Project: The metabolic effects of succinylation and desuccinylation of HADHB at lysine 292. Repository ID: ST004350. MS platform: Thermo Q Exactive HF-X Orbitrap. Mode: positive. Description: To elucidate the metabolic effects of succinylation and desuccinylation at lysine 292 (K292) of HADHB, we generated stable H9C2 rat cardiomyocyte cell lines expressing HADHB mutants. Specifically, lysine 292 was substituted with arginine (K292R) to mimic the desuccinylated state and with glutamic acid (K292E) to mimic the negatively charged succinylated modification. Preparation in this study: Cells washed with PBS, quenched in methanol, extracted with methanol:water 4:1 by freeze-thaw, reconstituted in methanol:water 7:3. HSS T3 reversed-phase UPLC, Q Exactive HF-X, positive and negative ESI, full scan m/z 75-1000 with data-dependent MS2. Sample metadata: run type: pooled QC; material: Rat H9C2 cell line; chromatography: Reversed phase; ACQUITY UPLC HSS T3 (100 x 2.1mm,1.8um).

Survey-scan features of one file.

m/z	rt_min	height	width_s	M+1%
280.9549	8.74	9.6e6	2	-
357.2602	8.74	9.3e6	4	-
120.9664	8.74	8.6e6	3	-
718.5837	8.74	5.7e6	4	52
701.5601	8.74	5.4e6	4	-
663.4537	8.74	5.0e6	5	-
749.5307	8.74	5.0e6	7	-
144.9824	8.74	4.9e6	12	-
792.5876	8.74	4.9e6	4	-
79.9902	8.74	4.9e6	2	-
730.5342	8.74	4.8e6	7	49
772.5872	8.74	4.6e6	7	28
116.0820	8.74	3.5e6	2	-
716.5634	8.74	3.3e6	5	-
704.5248	8.74	3.1e6	7	-
722.5070	8.74	2.9e6	4	-
836.6158	8.74	2.4e6	7	-
146.9807	8.74	2.1e6	4	-
748.5873	8.74	2.0e6	4	-
84.5077	8.74	1.9e6	6	-
373.2357	8.74	1.8e6	4	-
238.0272	8.75	9.7e6	4	-
731.6087	8.75	9.4e6	7	-
746.5634	8.75	9.3e6	7	50
466.3296	8.75	8.9e6	5	-
164.0667	8.75	7.4e6	3	-
776.5548	8.75	6.7e6	7	48
157.9748	8.75	6.1e6	4	-
114.5586	8.75	6.0e6	2	-
313.2361	8.75	5.1e6	7	-
195.0315	8.75	4.3e6	4	-
778.5783	8.75	4.1e6	9	-
706.5970	8.75	4.0e6	4	-
241.0502	8.75	3.9e6	4	-
185.0216	8.75	3.9e6	5	-
689.5616	8.75	3.8e6	7	-
239.9772	8.75	3.6e6	4	-
702.5521	8.75	3.5e6	6	-
308.0910	8.75	3.3e6	4	-
738.5422	8.75	3.1e6	8	-
774.6069	8.75	2.9e6	7	-
675.5397	8.75	2.6e6	5	-
159.9703	8.75	2.4e6	5	-
148.0604	8.75	2.4e6	4	-
396.3316	8.75	2.3e6	19	-
733.6210	8.75	2.3e6	6	-
764.5584	8.75	2.2e6	4	-
445.4070	8.75	1.9e6	5	-
433.3364	8.75	1.6e6	4	-
130.1592	8.75	1.5e6	15	-
138.1275	8.75	1.3e6	5	-
87.3984	8.75	1.3e6	4	-
98.0141	8.77	9.9e6	4	-
133.0329	8.77	9.4e6	4	-
207.0171	8.77	9.1e6	4	-
99.5126	8.77	8.9e6	4	-
118.0472	8.77	8.9e6	6	-
180.0443	8.77	8.8e6	4	-
157.9882	8.77	8.8e6	3	-
407.7539	8.77	8.3e6	7	-
198.0164	8.77	8.3e6	5	-
768.5503	8.77	8.2e6	7	78
401.7661	8.77	7.3e6	4	42
121.0235	8.77	7.3e6	4	-
391.7790	8.77	7.1e6	4	-
478.3291	8.77	6.7e6	4	-
140.9854	8.77	6.2e6	4	-
242.2840	8.77	6.0e6	5	-
774.5364	8.77	5.6e6	7	-
115.9646	8.77	5.3e6	4	-
124.5437	8.77	4.7e6	2	-
205.0171	8.77	4.5e6	4	-
110.0290	8.77	3.9e6	8	-
143.9811	8.77	3.9e6	4	-
241.0257	8.77	3.8e6	3	-
720.5517	8.77	3.7e6	6	47
394.7483	8.77	3.7e6	3	-
99.5317	8.77	3.6e6	5	-
82.0229	8.77	3.5e6	4	-
134.5298	8.77	3.4e6	3	-
209.0136	8.77	3.2e6	3	-
407.3863	8.77	3.1e6	5	-
158.9727	8.77	2.8e6	4	-
464.3143	8.77	2.8e6	4	-
154.9783	8.77	2.8e6	5	-
98.9620	8.77	2.7e6	4	-
418.7492	8.77	2.7e6	4	-
417.3415	8.77	2.5e6	3	-
371.2646	8.77	2.4e6	3	-
78.1735	8.77	2.2e6	6	-
130.0351	8.77	2.1e6	3	-
410.7613	8.77	2.0e6	7	-
389.7281	8.77	1.9e6	4	-
120.5276	8.77	1.8e6	6	-
419.7537	8.77	1.8e6	7	-
92.5038	8.77	1.8e6	4	-
270.2789	8.77	1.7e6	5	-
163.9906	8.77	1.5e6	4	-
313.2744	8.77	1.4e6	5	-
184.0729	8.78	7.1e6	6	-
358.3684	8.78	6.1e6	6	25
338.3413	8.78	5.4e6	36	-
717.5932	8.78	4.3e6	4	-
150.5055	8.78	3.6e6	12	-
344.2622	8.78	2.9e6	7	-
278.9713	8.78	2.9e6	11	-
522.3564	8.78	2.8e6	5	-
270.3157	8.78	2.7e6	6	-
403.7389	8.78	2.3e6	4	-
284.2958	8.78	2.2e6	10	-
127.0338	8.78	1.7e6	4	-
420.7625	8.79	3.6e6	5	73
217.9795	8.79	1.8e6	11	-
122.5419	8.79	1.4e6	7	-
95.0608	8.79	1.3e6	14	-
84.0448	8.80	6.6e6	32	-
130.4922	8.80	6.2e6	45	-
115.0160	8.80	4.9e6	9	-
206.9915	8.80	4.5e6	10	-
166.0862	8.80	2.9e6	17	-
116.0154	8.80	2.7e6	10	-
93.5041	8.80	2.3e6	10	-
256.2640	8.80	2.2e6	10	-
115.0868	8.80	1.8e6	23	-
205.0863	8.80	1.2e6	7	-
94.5028	8.80	1.1e6	10	-
204.9950	8.82	7.7e6	12	-
129.1387	8.82	2.8e6	52	-
792.5601	8.82	2.6e6	4	-
150.0052	8.82	1.9e6	20	-
160.0105	8.82	1.6e6	11	-
171.0764	8.82	1.5e6	6	-
153.0771	8.82	1.1e6	16	-
146.1656	8.83	4.0e6	8	-
208.9910	8.83	3.1e6	9	-
348.0722	8.83	2.0e6	4	-
112.8959	8.83	1.1e6	8	-
111.0347	8.83	1.1e6	4	-
79.9902	8.83	9.3e5	5	-
339.3448	8.84	1.4e6	33	-
120.9664	8.84	1.2e6	10	-
352.3066	8.85	3.7e6	25	-
227.1261	8.85	2.9e6	19	-
90.0555	8.87	6.5e6	49	-
193.0062	8.87	2.3e6	29	-
81.0704	8.87	1.2e6	6	-
114.0554	8.87	1.1e6	8	-
308.2787	8.88	2.7e6	13	-
218.9845	8.88	2.2e6	47	-
173.0784	8.88	1.2e6	8	-
419.3163	8.88	8.9e5	4	-
136.0757	8.88	8.7e5	8	-
236.9569	8.89	2.6e6	47	-
137.0376	8.89	1.4e6	9	-
80.9483	8.89	1.1e6	6	-
153.0407	8.89	8.9e5	4	-
140.0110	8.90	9.2e6	41	-
591.9815	8.90	7.0e6	22	20
165.9830	8.90	5.4e6	34	-
147.0307	8.90	4.4e6	28	-
151.5068	8.90	1.8e6	17	-
365.4823	8.90	1.3e6	21	-
96.0450	8.90	1.0e6	5	-
292.2561	8.90	9.5e5	10	-
110.0347	8.92	1.6e6	26	-
120.0808	8.92	1.5e6	24	-
108.0449	8.92	1.1e6	8	-
296.9259	8.93	6.1e6	25	18
199.9755	8.93	2.5e6	16	-
83.0634	8.93	1.8e6	16	-
84.0581	8.93	1.6e6	22	-
241.0020	8.93	1.4e6	4	-
549.9666	8.94	2.2e6	20	-
307.5105	8.95	2.6e6	14	-
755.9504	8.95	2.2e6	7	-
357.9316	8.95	1.2e6	8	-
881.4924	8.97	4.4e6	5	-
197.0183	8.97	2.8e6	24	-
277.9708	8.97	1.4e6	21	-
205.0565	8.97	1.4e6	7	-
440.0873	8.98	1.1e6	19	-
137.5297	8.99	3.9e6	29	-
110.0084	8.99	2.0e6	16	-
171.9928	8.99	1.5e6	25	-
151.0966	8.99	1.3e6	10	-
131.0348	8.99	1.2e6	19	-
110.0278	9.00	4.8e6	20	-
881.6047	9.00	3.4e6	7	-
114.5256	9.00	3.0e6	29	-
612.1817	9.00	1.5e6	22	-
110.0111	9.01	4.9e6	10	-
195.0208	9.01	1.1e6	13	-
146.0195	9.03	6.7e6	39	-
364.4795	9.03	5.8e6	22	-
181.9780	9.03	3.6e6	37	-
241.0018	9.03	1.4e6	6	-
126.5347	9.03	1.2e6	24	-
174.9531	9.04	3.5e6	31	-
215.9812	9.04	3.4e6	30	-
112.0228	9.04	1.1e6	10	-
128.9509	9.04	1.1e6	7	-
136.0759	9.04	8.9e5	5	-
196.9798	9.05	1.8e6	9	-
213.9827	9.06	9.1e6	27	-
138.4949	9.06	6.7e6	21	-
102.1153	9.06	2.2e6	21	-
329.9352	9.06	2.2e6	31	-
187.0166	9.06	2.0e6	28	-
119.0254	9.06	1.8e6	25	-
137.0374	9.06	1.4e6	11	-
346.9179	9.06	1.1e6	15	-
119.5232	9.08	3.4e6	20	-
235.9591	9.08	1.8e6	17	-
610.1785	9.08	1.7e6	7	-
322.4640	9.08	1.1e6	8	-
137.9879	9.09	2.3e6	28	-
194.0218	9.09	1.6e6	28	-
232.9613	9.09	1.5e6	34	-
238.9525	9.09	1.1e6	18	-
88.5096	9.10	8.0e6	24	-
77.9993	9.10	3.1e6	13	-
223.0642	9.10	1.1e6	7	-
201.9855	9.10	1.1e6	4	-
88.0732	9.10	9.5e5	7	-
167.9983	9.11	4.2e6	49	-
150.0565	9.11	3.1e6	24	-
208.0697	9.11	2.0e6	26	-
252.9669	9.11	1.3e6	13	-
239.0301	9.11	1.2e6	7	-
90.0090	9.13	7.8e6	29	-
97.5147	9.13	7.3e6	34	-
99.0144	9.13	6.5e6	33	-
110.0113	9.13	5.8e6	16	-
125.5297	9.13	2.7e6	37	-
188.0491	9.13	2.1e6	22	-
364.9817	9.13	1.6e6	19	-
129.9925	9.13	1.5e6	15	-
163.0469	9.13	1.0e6	32	-
370.9627	9.14	3.7e6	25	-
155.0053	9.14	1.6e6	10	-
334.8818	9.14	1.0e6	14	-
116.5244	9.15	5.2e6	28	-
210.0088	9.15	4.4e6	56	-
115.0172	9.15	1.8e6	16	-
357.9309	9.15	1.4e6	14	-
111.5372	9.15	9.9e5	6	-
163.9900	9.15	7.6e5	7	-
145.0350	9.16	4.6e6	34	-
144.0807	9.16	8.2e5	5	-
408.9182	9.16	8.1e5	10	-
117.0250	9.16	7.1e5	7	-
105.5203	9.18	3.8e6	29	-
77.9993	9.18	2.4e6	10	-
126.0219	9.18	1.2e6	13	-
166.0228	9.18	1.2e6	24	-
94.0658	9.19	8.4e6	30	10
110.0135	9.19	4.2e6	14	-
202.0158	9.19	2.1e6	27	-
185.0500	9.19	2.0e6	31	-
378.9578	9.19	1.3e6	31	-
270.9336	9.19	1.1e6	24	-
120.1022	9.19	1.1e6	10	-
118.0913	9.19	9.7e5	7	-
99.0103	9.19	9.7e5	4	-
127.0340	9.19	8.7e5	36	-
129.5430	9.19	7.8e5	10	-
141.9593	9.19	7.5e5	4	-
157.1220	9.19	7.2e5	7	-
233.9596	9.20	9.5e5	24	-
153.0407	9.20	9.5e5	10	-
123.0501	9.20	8.0e5	7	-
217.0102	9.20	7.4e5	7	-
163.1241	9.21	9.6e5	4	-
163.1411	9.21	9.4e5	16	-
253.9629	9.23	8.9e5	33	-
149.0153	9.23	7.9e5	7	-
227.0600	9.24	2.8e6	34	-
139.4969	9.24	2.5e6	17	-
107.5177	9.24	1.4e6	15	-
313.2344	9.24	9.1e5	16	-
98.9807	9.24	8.7e5	13	-
85.0892	9.24	8.5e5	7	-
132.0655	9.24	8.1e5	10	-
84.0812	9.25	8.2e6	31	-
332.9339	9.25	2.5e6	27	-
143.0399	9.25	2.1e6	32	-
125.0355	9.25	8.1e5	4	-
307.0834	9.28	9.0e5	7	-
224.0910	9.28	8.6e5	7	-
76.0649	9.28	7.4e5	24	-
166.9543	9.29	8.5e5	3	-
88.1126	9.29	7.8e5	19	-
401.2880	9.30	1.0e6	7	-
111.5371	9.30	9.0e5	13	-
239.0113	9.30	8.5e5	36	-
163.1244	9.30	8.2e5	7	-
115.5221	9.31	2.5e6	24	-
186.0240	9.38	7.4e5	12	-
165.9943	9.39	3.3e6	28	-
167.9818	9.39	8.6e5	14	-
538.1630	9.39	8.0e5	22	-
80.0500	9.40	9.5e6	3	-
86.0605	9.40	3.2e6	44	-
110.0314	9.41	1.0e6	11	-
85.0509	9.41	7.5e5	12	-
204.0862	9.43	7.3e5	5	-
80.0500	9.45	8.7e6	3	-
348.0692	9.45	8.1e5	7	-
115.0505	9.46	1.6e6	4	-
112.0227	9.46	7.3e5	4	-
610.1802	9.48	1.8e6	14	-
84.0448	9.55	5.8e6	22	11
130.1593	9.61	1.0e6	31	-
218.0607	9.61	7.5e5	38	-
239.1624	9.61	7.3e5	10	-
207.1743	9.61	7.2e5	23	-
209.1539	9.63	7.6e5	8	-
163.9685	9.64	1.1e6	24	-
357.2605	9.64	7.5e5	15	-
84.0448	9.68	5.8e6	8	-
172.1698	9.69	7.5e5	9	-
85.0766	9.74	8.4e6	3	-
101.0715	9.74	5.3e6	4	-
87.0559	9.74	1.1e6	8	-
75.0558	9.74	1.1e6	4	-
128.1073	9.74	7.7e5	23	-
80.0500	9.75	9.1e6	11	-
91.0280	9.75	9.5e5	43	-
209.1536	9.81	7.6e5	4	-
209.0084	9.81	7.6e5	36	-
75.0573	9.83	7.1e5	16	-
308.0903	9.84	7.4e5	9	-
380.3086	9.86	7.1e5	7	-
284.2947	9.86	7.1e5	3	-
97.0400	9.88	8.1e5	28	-
221.1533	9.88	7.0e5	12	-
